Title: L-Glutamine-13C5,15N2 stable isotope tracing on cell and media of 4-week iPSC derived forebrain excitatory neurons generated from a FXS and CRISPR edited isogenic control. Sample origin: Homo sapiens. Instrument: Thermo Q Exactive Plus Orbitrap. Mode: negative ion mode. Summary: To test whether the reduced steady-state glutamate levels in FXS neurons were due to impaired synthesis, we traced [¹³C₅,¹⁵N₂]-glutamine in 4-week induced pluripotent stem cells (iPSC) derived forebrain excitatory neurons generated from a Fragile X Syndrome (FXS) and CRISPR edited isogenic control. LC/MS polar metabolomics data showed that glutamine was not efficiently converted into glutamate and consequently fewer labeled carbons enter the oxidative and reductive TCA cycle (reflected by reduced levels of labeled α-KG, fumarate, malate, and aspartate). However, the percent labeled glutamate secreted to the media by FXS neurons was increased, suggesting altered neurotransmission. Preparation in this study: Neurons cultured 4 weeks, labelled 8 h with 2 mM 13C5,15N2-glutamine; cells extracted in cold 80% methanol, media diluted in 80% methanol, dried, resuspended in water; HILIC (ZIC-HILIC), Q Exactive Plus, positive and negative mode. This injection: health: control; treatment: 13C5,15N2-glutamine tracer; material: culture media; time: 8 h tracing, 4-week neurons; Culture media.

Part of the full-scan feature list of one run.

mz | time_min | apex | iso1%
126.019 | 3.86 | 1.4e5 | -
175.062 | 3.94 | 1.2e6 | -
147.067 | 3.94 | 1.2e6 | 7
93.008 | 3.94 | 1.1e6 | -
81.044 | 3.94 | 1.1e6 | -
198.078 | 3.94 | 1.0e6 | 8
162.066 | 3.94 | 9.9e5 | -
189.077 | 3.94 | 9.6e5 | 10
144.056 | 3.94 | 9.3e5 | 9
146.071 | 3.94 | 8.6e5 | -
121.040 | 3.94 | 8.6e5 | -
172.062 | 3.94 | 8.4e5 | 10
187.062 | 3.94 | 8.0e5 | -
95.024 | 3.94 | 7.8e5 | -
177.077 | 3.94 | 7.7e5 | -
173.082 | 3.94 | 7.6e5 | -
138.066 | 3.94 | 7.4e5 | -
146.035 | 3.94 | 7.3e5 | -
108.019 | 3.94 | 7.2e5 | -
149.046 | 3.94 | 7.2e5 | -
213.089 | 3.94 | 6.7e5 | -
173.046 | 3.94 | 6.7e5 | -
137.035 | 3.94 | 6.6e5 | -
108.055 | 3.94 | 6.4e5 | -
125.035 | 3.94 | 6.4e5 | -
111.055 | 3.94 | 6.4e5 | -
119.024 | 3.94 | 6.2e5 | -
160.051 | 3.94 | 6.2e5 | -
202.073 | 3.94 | 6.2e5 | -
116.024 | 3.94 | 5.9e5 | -
210.078 | 3.94 | 5.9e5 | -
96.055 | 3.94 | 5.6e5 | -
214.073 | 3.94 | 5.6e5 | -
216.089 | 3.94 | 5.5e5 | -
184.062 | 3.94 | 5.4e5 | -
161.046 | 3.94 | 5.4e5 | -
183.067 | 3.94 | 5.3e5 | -
190.073 | 3.94 | 5.2e5 | -
158.046 | 3.94 | 5.2e5 | -
123.019 | 3.94 | 4.9e5 | -
164.046 | 3.94 | 4.9e5 | -
97.039 | 3.94 | 4.9e5 | -
161.082 | 3.94 | 4.8e5 | -
185.082 | 3.94 | 4.8e5 | -
200.094 | 3.94 | 4.8e5 | -
135.055 | 3.94 | 4.8e5 | -
134.071 | 3.94 | 4.5e5 | -
117.020 | 3.94 | 4.5e5 | -
165.077 | 3.94 | 4.5e5 | -
212.094 | 3.94 | 4.5e5 | -
201.078 | 3.94 | 4.4e5 | -
150.030 | 3.94 | 4.4e5 | -
119.060 | 3.94 | 4.2e5 | -
147.030 | 3.94 | 4.2e5 | -
152.046 | 3.94 | 4.2e5 | -
120.019 | 3.94 | 4.1e5 | -
135.030 | 3.94 | 4.1e5 | -
156.056 | 3.94 | 4.0e5 | -
89.013 | 3.94 | 4.0e5 | -
188.057 | 3.94 | 3.9e5 | -
158.071 | 3.94 | 3.9e5 | -
155.035 | 3.94 | 3.8e5 | -
191.057 | 3.94 | 3.8e5 | -
196.062 | 3.94 | 3.8e5 | -
96.008 | 3.94 | 3.7e5 | -
174.066 | 3.94 | 3.6e5 | -
203.093 | 3.94 | 3.6e5 | -
166.061 | 3.94 | 3.6e5 | -
174.078 | 3.94 | 3.6e5 | -
204.089 | 3.94 | 3.6e5 | -
139.050 | 3.94 | 3.5e5 | -
164.082 | 3.94 | 3.5e5 | -
159.030 | 3.94 | 3.4e5 | -
191.093 | 3.94 | 3.3e5 | -
200.057 | 3.94 | 3.2e5 | -
211.073 | 3.94 | 3.1e5 | -
110.024 | 3.94 | 3.1e5 | -
169.051 | 3.94 | 3.0e5 | -
176.082 | 3.94 | 2.9e5 | -
178.061 | 3.94 | 2.9e5 | -
143.035 | 3.94 | 2.9e5 | -
151.061 | 3.94 | 2.9e5 | -
162.078 | 3.94 | 2.8e5 | -
142.040 | 3.94 | 2.8e5 | -
151.050 | 3.94 | 2.8e5 | -
176.046 | 3.94 | 2.8e5 | -
158.035 | 3.94 | 2.7e5 | -
160.062 | 3.94 | 2.7e5 | -
188.093 | 3.94 | 2.7e5 | -
182.046 | 3.94 | 2.7e5 | -
203.057 | 3.94 | 2.7e5 | -
205.073 | 3.94 | 2.6e5 | -
177.041 | 3.94 | 2.6e5 | -
179.057 | 3.94 | 2.6e5 | -
185.046 | 3.94 | 2.5e5 | -
199.073 | 3.94 | 2.5e5 | -
115.029 | 3.94 | 2.5e5 | -
243.100 | 3.94 | 2.5e5 | -
94.029 | 3.94 | 2.5e5 | -
199.062 | 3.94 | 2.4e5 | -
76.987 | 3.94 | 2.4e5 | -
197.083 | 3.94 | 2.2e5 | -
176.057 | 3.94 | 2.2e5 | -
241.084 | 3.94 | 2.1e5 | -
226.073 | 3.94 | 2.1e5 | -
212.057 | 3.94 | 2.1e5 | -
162.030 | 3.94 | 2.1e5 | -
144.019 | 3.94 | 2.1e5 | -
172.051 | 3.94 | 2.1e5 | -
170.046 | 3.94 | 2.0e5 | -
252.100 | 3.94 | 2.0e5 | -
255.100 | 3.94 | 2.0e5 | -
180.077 | 3.94 | 2.0e5 | -
229.084 | 3.94 | 2.0e5 | 3
84.027 | 3.94 | 1.9e5 | -
117.045 | 3.94 | 1.9e5 | -
95.060 | 3.94 | 1.8e5 | -
149.035 | 3.94 | 1.8e5 | -
115.050 | 3.94 | 1.8e5 | -
218.068 | 3.94 | 1.8e5 | -
189.041 | 3.94 | 1.8e5 | -
84.044 | 3.94 | 1.8e5 | -
213.078 | 3.94 | 1.7e5 | -
215.093 | 3.94 | 1.7e5 | -
154.061 | 3.94 | 1.7e5 | -
201.089 | 3.94 | 1.6e5 | -
108.032 | 3.94 | 1.6e5 | -
97.003 | 3.94 | 1.6e5 | -
174.041 | 3.94 | 1.6e5 | -
187.073 | 3.94 | 1.6e5 | -
153.030 | 3.94 | 1.6e5 | -
190.061 | 3.94 | 1.5e5 | -
149.082 | 3.94 | 1.4e5 | -
126.030 | 3.94 | 1.4e5 | -
228.089 | 3.94 | 3.6e5 | -
251.105 | 3.94 | 1.7e5 | 5
224.094 | 3.94 | 1.7e5 | -
162.022 | 3.96 | 1.0e6 | 11
223.073 | 3.96 | 1.5e5 | -
117.020 | 4.01 | 2.1e5 | -
82.040 | 4.03 | 1.1e6 | -
99.019 | 4.03 | 1.0e6 | -
110.035 | 4.03 | 9.6e5 | -
114.018 | 4.03 | 7.0e5 | -
111.019 | 4.03 | 5.4e5 | -
74.023 | 4.03 | 4.9e5 | -
94.003 | 4.03 | 4.8e5 | -
76.003 | 4.03 | 3.8e5 | -
113.034 | 4.03 | 3.4e5 | -
140.045 | 4.03 | 3.0e5 | -
135.019 | 4.03 | 2.7e5 | -
115.014 | 4.03 | 2.7e5 | -
100.998 | 4.03 | 2.4e5 | -
137.046 | 4.03 | 2.4e5 | -
98.035 | 4.03 | 2.3e5 | -
104.024 | 4.03 | 2.2e5 | -
100.003 | 4.03 | 2.0e5 | -
79.029 | 4.03 | 1.7e5 | -
94.040 | 4.03 | 1.5e5 | -
125.071 | 4.03 | 1.5e5 | -
155.045 | 4.03 | 1.4e5 | -
134.046 | 4.06 | 4.1e5 | -
136.051 | 4.18 | 7.4e5 | -
88.039 | 4.20 | 5.0e5 | -
132.011 | 4.20 | 3.1e5 | -
110.975 | 4.25 | 8.0e5 | -
249.055 | 4.25 | 2.3e5 | -
110.957 | 4.32 | 6.6e5 | -
88.039 | 4.32 | 6.6e5 | -
220.107 | 4.34 | 3.0e5 | -
262.067 | 4.34 | 2.5e5 | -
73.028 | 4.37 | 9.1e5 | -
459.197 | 4.37 | 3.0e5 | -
132.056 | 4.39 | 1.0e6 | -
88.039 | 4.39 | 6.3e5 | -
392.069 | 4.39 | 2.5e5 | -
208.976 | 4.39 | 2.4e5 | -
240.085 | 4.42 | 6.2e5 | -
259.120 | 4.42 | 3.0e5 | 14
146.081 | 4.44 | 5.1e5 | -
400.055 | 4.44 | 1.6e5 | -
219.101 | 4.44 | 1.5e5 | -
445.200 | 4.44 | 1.4e5 | 25
281.099 | 4.46 | 3.4e5 | 12
322.077 | 4.49 | 4.0e5 | -
148.006 | 4.49 | 3.2e5 | -
307.113 | 4.49 | 2.6e5 | -
130.050 | 4.49 | 2.4e5 | -
82.953 | 4.51 | 2.5e5 | -
181.050 | 4.56 | 8.7e5 | -
166.053 | 4.61 | 8.7e5 | -
314.101 | 4.61 | 2.3e5 | 15
178.017 | 4.61 | 2.3e5 | -
343.073 | 4.61 | 3.1e5 | -
547.157 | 4.63 | 3.2e5 | 21
148.051 | 4.66 | 7.1e5 | -
144.029 | 4.66 | 1.8e5 | -
91.029 | 4.68 | 1.1e6 | 5
136.051 | 4.68 | 5.5e5 | -
216.088 | 4.73 | 5.6e5 | -
